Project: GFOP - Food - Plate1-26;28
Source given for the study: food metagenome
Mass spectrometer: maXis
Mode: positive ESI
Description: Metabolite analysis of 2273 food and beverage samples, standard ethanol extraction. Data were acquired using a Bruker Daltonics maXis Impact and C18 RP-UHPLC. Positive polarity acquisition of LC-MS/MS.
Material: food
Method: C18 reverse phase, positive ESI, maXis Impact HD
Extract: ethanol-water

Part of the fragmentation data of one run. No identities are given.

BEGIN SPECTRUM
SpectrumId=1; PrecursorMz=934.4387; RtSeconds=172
#m/z  intensità
282.145  18
429.198  33
470.228  14
500.235  45
501.240  10
548.257  9
581.259  10
599.273  27
599.297  26
617.280  18
652.292  12
670.303  27
671.308  9
688.315  48
689.321  17
746.357  52
747.364  24
769.375  26
770.381  12
787.383  44
788.384  17
934.439  100
END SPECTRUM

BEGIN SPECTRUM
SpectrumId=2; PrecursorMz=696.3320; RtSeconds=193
#m/z  intensità
148.060  36
171.113  27
187.145  97
188.148  16
199.108  31
203.101  18
215.139  54
216.142  11
231.098  14
249.109  82
250.112  17
282.144  21
286.175  14
345.144  18
351.166  12
369.179  18
387.186  18
411.183  12
447.210  100
448.212  30
541.258  12
559.276  24
END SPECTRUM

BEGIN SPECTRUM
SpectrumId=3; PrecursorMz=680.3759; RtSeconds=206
#m/z  intensità
86.097  42
129.102  11
133.060  73
175.090  56
181.098  15
199.106  18
203.084  100
204.089  14
246.145  43
312.195  11
316.169  19
427.220  16
444.245  33
583.811  19
584.315  19
622.030  13
626.358  12
632.349  11
640.353  41
640.858  28
641.352  10
680.372  10
END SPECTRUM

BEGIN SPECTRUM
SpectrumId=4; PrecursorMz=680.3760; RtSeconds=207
#m/z  intensità
86.097  68
104.054  17
133.061  100
171.112  18
175.089  39
181.099  32
187.143  14
199.109  24
203.085  94
215.139  16
231.100  16
246.145  32
316.172  25
444.249  45
583.811  18
584.311  19
626.354  19
626.866  15
640.357  46
640.863  43
641.358  17
680.372  16
END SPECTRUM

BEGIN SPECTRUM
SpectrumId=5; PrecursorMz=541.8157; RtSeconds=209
#m/z  intensità
105.067  9
129.102  7
130.052  7
147.077  42
169.136  4
197.129  3
198.128  3
211.149  4
216.097  19
216.136  18
227.104  7
244.130  100
245.131  16
303.128  7
431.227  4
512.283  5
513.289  3
530.303  11
531.299  6
END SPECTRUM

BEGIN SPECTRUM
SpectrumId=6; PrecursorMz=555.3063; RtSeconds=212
#m/z  intensità
101.072  4
129.101  12
132.102  5
136.076  100
137.079  10
169.135  12
181.098  5
197.130  9
203.138  5
239.152  8
240.134  10
257.123  5
257.165  4
268.167  6
292.129  6
299.141  28
300.142  6
327.135  4
367.210  7
368.201  4
399.265  7
527.360  5
END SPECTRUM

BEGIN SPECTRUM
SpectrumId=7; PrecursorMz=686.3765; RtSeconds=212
#m/z  intensità
171.114  16
181.097  21
187.147  7
197.128  8
199.108  30
215.141  19
243.137  7
246.145  19
294.180  16
295.186  5
312.189  13
347.198  5
423.224  8
426.234  5
427.224  12
441.242  6
444.249  100
445.250  20
446.257  5
536.313  9
622.033  7
686.377  7
END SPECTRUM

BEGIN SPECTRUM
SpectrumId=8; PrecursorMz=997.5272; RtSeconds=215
#m/z  intensità
213.161  3
324.157  9
411.191  5
429.237  4
437.243  9
455.218  4
472.244  5
508.279  3
524.275  5
526.290  5
552.271  5
569.297  100
570.300  30
571.302  6
656.329  23
657.333  8
752.387  6
785.372  4
865.472  18
866.476  9
997.527  59
END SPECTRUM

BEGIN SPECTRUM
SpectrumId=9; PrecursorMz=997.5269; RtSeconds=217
#m/z  intensità
185.167  4
213.163  5
324.154  7
342.203  4
411.187  6
429.237  5
437.247  11
455.211  4
472.249  8
508.279  4
524.277  6
526.285  6
569.297  100
570.301  32
571.297  6
656.327  23
657.331  8
752.388  6
785.372  6
865.471  21
866.476  8
997.527  45
END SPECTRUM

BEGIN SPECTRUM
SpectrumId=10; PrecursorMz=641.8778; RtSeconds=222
#m/z  intensità
130.050  3
147.077  19
173.129  13
201.125  7
227.104  6
244.131  100
245.134  12
440.255  3
END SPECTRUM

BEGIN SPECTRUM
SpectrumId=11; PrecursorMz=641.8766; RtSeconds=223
#m/z  intensità
70.067  4
130.050  4
147.077  24
173.130  15
201.125  7
216.100  5
216.135  6
227.104  6
244.131  100
245.134  14
503.253  3
END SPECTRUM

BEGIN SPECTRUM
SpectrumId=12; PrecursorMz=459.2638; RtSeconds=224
#m/z  intensità
70.066  19
72.081  3
84.081  3
98.061  5
126.055  5
129.103  4
136.077  7
148.062  5
165.057  3
167.121  4
169.133  21
181.134  3
195.116  3
197.129  16
221.105  6
249.101  6
263.140  100
264.144  18
275.148  5
360.194  83
361.200  22
377.165  5
END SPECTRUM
